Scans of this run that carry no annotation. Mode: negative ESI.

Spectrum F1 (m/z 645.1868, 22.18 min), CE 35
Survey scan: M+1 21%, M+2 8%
245.1688 3
403.1250 2
435.4116 4
453.1946 16
471.0396 3
507.0804 3
513.2687 34
539.2217 3
541.1193 2
567.2083 29
585.2006 100
599.0324 2
603.0554 6

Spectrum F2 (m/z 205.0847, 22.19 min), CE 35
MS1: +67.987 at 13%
115.0944 3
125.0504 4
129.0522 3
141.0761 7
143.1248 3
144.9391 3
159.0231 55
161.0974 2
163.0934 4
169.0605 5
187.0259 100

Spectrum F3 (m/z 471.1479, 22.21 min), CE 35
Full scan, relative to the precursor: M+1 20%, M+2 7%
164.1960 5
219.0695 8
225.1022 2
251.0668 2
263.1782 6
291.1206 3
297.2813 4
301.0307 4
309.1534 5
317.1448 3
341.2215 100
380.9582 2
384.9878 4
387.0424 72
394.9693 4
425.0054 48
426.4095 3
453.1631 5

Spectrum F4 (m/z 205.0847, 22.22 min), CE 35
115.1051 4
125.1184 2
141.0599 10
142.9951 3
145.0878 5
159.0776 50
163.0759 5
169.0506 4
186.9936 100

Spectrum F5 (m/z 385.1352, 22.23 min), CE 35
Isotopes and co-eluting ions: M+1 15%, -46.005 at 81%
339.2007 100
341.0586 3
343.2254 2
367.1382 7

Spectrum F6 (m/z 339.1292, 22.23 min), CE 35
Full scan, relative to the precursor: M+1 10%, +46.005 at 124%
101.1116 3
113.0473 5
125.0949 2
129.0233 3
131.1026 3
161.0605 5
202.9307 4
207.1305 100
209.1470 3
232.9644 3
253.0790 4
277.1662 2
279.1548 13
293.1466 30
295.1313 3
297.1201 6
321.1133 4

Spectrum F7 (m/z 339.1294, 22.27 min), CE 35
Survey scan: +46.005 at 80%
161.0678 8
207.1064 100
232.9774 2
279.1426 12
293.1849 28
297.0935 7
321.1898 5

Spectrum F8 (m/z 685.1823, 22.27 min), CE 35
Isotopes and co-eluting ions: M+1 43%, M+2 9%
303.8845 3
321.0817 3
363.9488 3
438.1080 3
480.1625 2
522.2020 11
539.5322 3
540.1828 5
581.2530 7
582.3292 4
588.1885 2
614.3793 4
625.0965 3
626.2634 15
667.1223 9
668.2755 100

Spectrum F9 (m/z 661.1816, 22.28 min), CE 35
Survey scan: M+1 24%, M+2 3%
247.1707 2
321.3787 3
322.9732 4
410.7280 3
430.3630 7
454.2331 14
471.4718 51
472.2341 66
496.1782 5
513.0847 5
514.1666 15
532.0458 5
568.2488 9
569.1330 2
585.2962 5
586.2449 80
588.4004 7
611.9434 4
617.9380 9
619.3141 5
620.3265 14
629.2299 10
630.1947 100
644.2673 32

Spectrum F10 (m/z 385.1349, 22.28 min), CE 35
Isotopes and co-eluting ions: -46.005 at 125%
203.0795 2
280.8620 3
339.2465 100
341.3927 6

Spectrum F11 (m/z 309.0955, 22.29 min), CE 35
100.9492 5
129.0598 100
130.8783 3
145.1055 3
147.0804 20
160.9391 9
179.0368 16
180.9725 7
187.0620 7
204.8564 4
213.0943 5
215.2328 3
219.2358 3
248.9627 8
257.0186 56
262.9667 13
265.1302 7
275.1277 65
281.0383 4
291.1562 49

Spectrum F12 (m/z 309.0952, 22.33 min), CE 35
100.9112 5
128.9473 100
145.0524 4
147.0043 16
161.0284 8
179.0974 8
181.1051 5
187.0263 6
201.1743 2
213.1945 4
233.0285 4
257.1527 45
263.0038 6
275.0368 47
281.0975 6
291.0342 42

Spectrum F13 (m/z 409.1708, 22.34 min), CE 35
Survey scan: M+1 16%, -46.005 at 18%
129.1218 11
178.9803 11
274.8442 4
278.9063 2
309.1086 25
322.8991 4
361.3374 2
362.6568 14
363.2661 100
391.0096 3

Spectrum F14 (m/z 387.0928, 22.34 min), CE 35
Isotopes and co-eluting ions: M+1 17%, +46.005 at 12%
153.1018 46
154.0931 30
163.9267 7
189.1058 4
195.9894 3
197.0801 20
197.9895 19
211.9867 5
224.9948 37
226.1276 38
257.8935 6
267.0010 11
267.9981 14
297.9889 3
316.2664 3
325.1274 3
326.2618 5
328.0692 3
340.8334 19
342.2290 100
344.0877 29
357.0021 3
360.0444 3
370.1161 6
371.0907 2
374.0750 7

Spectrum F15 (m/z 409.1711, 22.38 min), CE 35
129.1104 6
178.9992 6
202.7974 2
240.8687 2
275.1302 3
278.7675 3
309.0286 51
317.2133 2
322.8853 3
324.9955 4
345.3081 3
346.9803 3
363.0786 100
364.9334 8
391.3050 4

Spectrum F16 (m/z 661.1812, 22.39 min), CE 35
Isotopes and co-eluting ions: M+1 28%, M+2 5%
286.9738 3
375.4388 9
411.9741 15
419.3676 5
429.2711 3
430.2126 5
435.2320 6
436.2009 9
460.1282 6
471.2033 48
472.3044 86
496.4307 5
507.2498 3
513.0644 17
513.9988 18
525.7355 3
532.2292 8
568.3887 10
570.2762 6
585.6504 19
586.3260 64
589.1282 2
612.5095 5
616.5963 5
617.9917 18
620.3387 8
630.1666 100
644.1010 24

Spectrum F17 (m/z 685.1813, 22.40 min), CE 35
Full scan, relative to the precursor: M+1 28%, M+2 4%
217.0839 7
297.0279 4
303.1518 7
304.1672 3
321.1376 12
322.2622 5
362.7998 4
364.1200 10
521.4092 8
522.1707 15
539.5233 5
540.1373 8
582.1264 23
626.0499 28
668.1605 100

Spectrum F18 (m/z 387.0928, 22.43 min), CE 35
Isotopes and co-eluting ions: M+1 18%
122.9818 6
138.0401 6
153.0909 47
197.0566 24
225.0246 61
266.9803 21
327.0432 3
341.1461 100
343.0592 3

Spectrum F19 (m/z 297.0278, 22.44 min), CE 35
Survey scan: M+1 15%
129.0294 100
131.0357 2
213.0931 3
250.9872 2
253.1766 2
279.0912 3

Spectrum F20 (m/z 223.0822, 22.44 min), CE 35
74.9664 3
135.0981 5
136.9508 100
161.0502 4
163.0699 91
177.0115 6
178.9985 2
205.1657 7

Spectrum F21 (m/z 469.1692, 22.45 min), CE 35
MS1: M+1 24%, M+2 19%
133.1067 7
185.0771 5
225.1752 14
245.1685 5
287.2606 36
289.0914 11
299.0140 15
301.2006 38
312.8053 12
318.0599 6
319.0032 6
333.1964 8
337.2041 12
339.0736 100
346.9220 6
376.8670 5
381.0315 14
382.0981 8
383.1290 7
384.9304 21
395.3470 13
398.1904 12
407.9704 10
411.2145 4
422.4659 15
423.3123 42
424.9476 6
426.1919 5
431.3853 9
451.1873 88

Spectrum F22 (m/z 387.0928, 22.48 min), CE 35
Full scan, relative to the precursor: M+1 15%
122.9821 8
137.9603 6
153.0819 52
163.1316 3
195.1813 3
197.1065 20
225.0399 74
267.1357 19
297.0273 2
327.1359 2
341.2148 100
343.0861 4

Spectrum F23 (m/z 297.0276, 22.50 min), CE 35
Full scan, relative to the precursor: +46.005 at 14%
128.9955 100
135.0120 4
160.8989 2
251.1084 8
253.2138 2
269.0445 3
279.1513 5

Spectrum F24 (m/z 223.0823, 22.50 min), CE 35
74.9865 6
135.0088 5
136.9106 100
161.0595 6
163.1115 93
177.1246 3
178.9851 6
204.9896 7

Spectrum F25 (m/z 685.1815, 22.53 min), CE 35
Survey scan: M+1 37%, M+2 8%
303.0057 5
344.9741 7
363.1650 5
521.1332 19
539.1448 6
581.1749 12
625.1808 19
667.0743 100

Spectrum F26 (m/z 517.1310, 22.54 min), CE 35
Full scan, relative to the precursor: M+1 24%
153.0294 3
175.0387 2
297.1158 2
329.3085 3
335.1939 3
341.1694 23
367.1981 5
382.3569 3
385.1257 4
387.1254 100
390.7251 9
397.2266 8
415.0833 3
427.8820 4
429.1385 3
429.9467 11
433.0413 3
443.1259 6
470.9902 16
473.0903 5
483.3075 3
496.9394 4
499.0279 2

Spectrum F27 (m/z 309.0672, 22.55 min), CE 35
128.9439 100
144.9819 6
147.0249 18
161.0539 3
178.9315 6
181.1311 3
187.1082 6
213.1790 3
257.0822 66
263.0109 6
264.9659 5
275.0820 55
291.1239 39

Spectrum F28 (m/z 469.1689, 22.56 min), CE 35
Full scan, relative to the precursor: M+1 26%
242.8954 4
262.0333 6
285.1336 4
289.3326 10
299.1271 7
301.2748 13
307.0322 15
331.3155 6
332.9928 5
335.0303 20
339.1057 100
355.0369 3
362.9218 9
365.0711 14
379.3477 15
381.1474 10
383.2922 6
384.8677 13
409.6649 6
411.1222 10
422.8309 28
425.0791 7
451.2674 19
451.9189 3

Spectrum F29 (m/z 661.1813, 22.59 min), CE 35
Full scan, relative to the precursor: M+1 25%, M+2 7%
403.1169 3
411.3743 3
429.2087 3
453.3205 6
471.1655 72
495.3138 4
513.2365 25
535.4467 2
541.4794 2
567.1864 17
573.5032 2
585.2186 39
587.1229 2
601.2791 10
619.2020 6
629.2469 100
643.2706 28

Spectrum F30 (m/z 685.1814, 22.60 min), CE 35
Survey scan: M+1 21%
303.0477 8
321.1383 5
345.0765 8
363.2021 5
521.1597 20
539.1530 9
581.2249 12
625.1763 21
667.1683 100

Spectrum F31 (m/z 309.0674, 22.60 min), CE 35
129.0614 100
145.0536 10
147.1518 10
160.9130 8
173.1070 3
179.0270 16
181.1393 6
187.1201 5
213.1799 6
219.1157 5
233.1234 3
256.1280 4
257.0907 72
263.0363 5
265.1794 3
275.1605 88
280.9417 3
291.0707 63

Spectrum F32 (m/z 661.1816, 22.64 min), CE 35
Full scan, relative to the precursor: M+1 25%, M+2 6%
288.9830 3
317.0282 2
348.8341 2
411.2075 7
435.4148 2
453.1675 11
471.1783 87
495.2520 4
507.2546 3
513.2355 26
525.2342 9
567.1670 12
569.1951 2
585.3317 70
587.0984 5
601.1450 12
611.3461 4
619.2490 16
629.2325 100
643.3054 26

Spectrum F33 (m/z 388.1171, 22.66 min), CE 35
123.0267 3
153.0864 15
154.0631 24
196.1152 2
197.0600 11
198.1153 8
224.9360 19
226.0410 17
255.9329 2
266.9512 4
268.0609 18
341.1263 7
342.2569 100
344.1170 5

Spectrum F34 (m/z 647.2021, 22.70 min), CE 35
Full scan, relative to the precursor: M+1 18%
196.9739 5
233.1506 7
247.1559 8
265.1609 10
283.1286 9
285.1917 2
317.2654 4
329.2966 8
359.2366 4
379.4446 4
397.3703 8
415.0840 31
484.9853 2
493.2007 5
515.1877 6
517.0450 4
573.3664 6
575.1185 3
587.1927 47
605.1989 100
615.3538 48
629.4041 3

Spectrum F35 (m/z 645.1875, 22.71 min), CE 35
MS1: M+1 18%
321.2596 3
393.3859 3
418.9559 3
435.2531 8
439.1259 2
453.3378 8
471.2644 4
513.3121 49
525.3961 2
543.3834 5
553.2610 2
567.1321 33
581.0861 6
585.2113 100
603.3347 15

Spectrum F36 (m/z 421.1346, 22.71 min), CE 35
133.9485 3
156.1651 3
171.0239 3
233.0399 5
238.9331 6
240.9521 2
256.9489 2
291.1760 12
303.2910 7
309.1055 9
316.9466 3
328.9837 6
331.0837 5
333.2090 100
337.0537 4
343.0067 3
347.1124 3
375.0904 61
376.9686 4
393.2893 3
402.9386 7
405.1604 2

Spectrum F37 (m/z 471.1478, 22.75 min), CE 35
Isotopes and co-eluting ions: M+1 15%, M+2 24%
194.7970 2
219.0086 9
251.1505 8
256.9104 3
309.2182 8
329.0927 2
341.1310 90
342.9454 9
378.8577 2
387.0545 81
425.0385 100
452.9666 3

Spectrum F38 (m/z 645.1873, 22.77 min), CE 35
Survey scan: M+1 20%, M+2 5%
261.2447 3
305.0288 5
381.2253 6
419.0797 2
435.1943 9
453.0797 12
477.3151 8
494.7433 5
513.1367 29
516.6527 3
567.1204 39
581.1599 7
585.2968 100
601.9929 5
603.3240 11
615.3789 2
626.9560 5

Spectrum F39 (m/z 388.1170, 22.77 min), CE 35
152.9909 29
153.9514 35
196.9919 10
198.1779 5
225.0404 29
226.0494 29
267.0454 4
268.1169 6
315.2898 3
327.9208 4
342.1124 100
344.2440 6
352.1954 3
360.3136 2

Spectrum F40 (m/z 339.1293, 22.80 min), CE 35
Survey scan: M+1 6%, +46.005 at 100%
118.9654 3
131.0082 2
160.9885 7
207.0894 100
247.2693 3
249.0900 4
279.0995 14
293.1716 14
297.2269 4
321.3300 3

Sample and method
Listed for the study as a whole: Petroselinum crispum, blank sample
MS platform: LTQ-FT (Thermo Fisher Scientific)
This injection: organism: Petroselinum crispum; tissue: shoot; cultivar: Paramount
Title: LC-MS analysis of parsley
Accession: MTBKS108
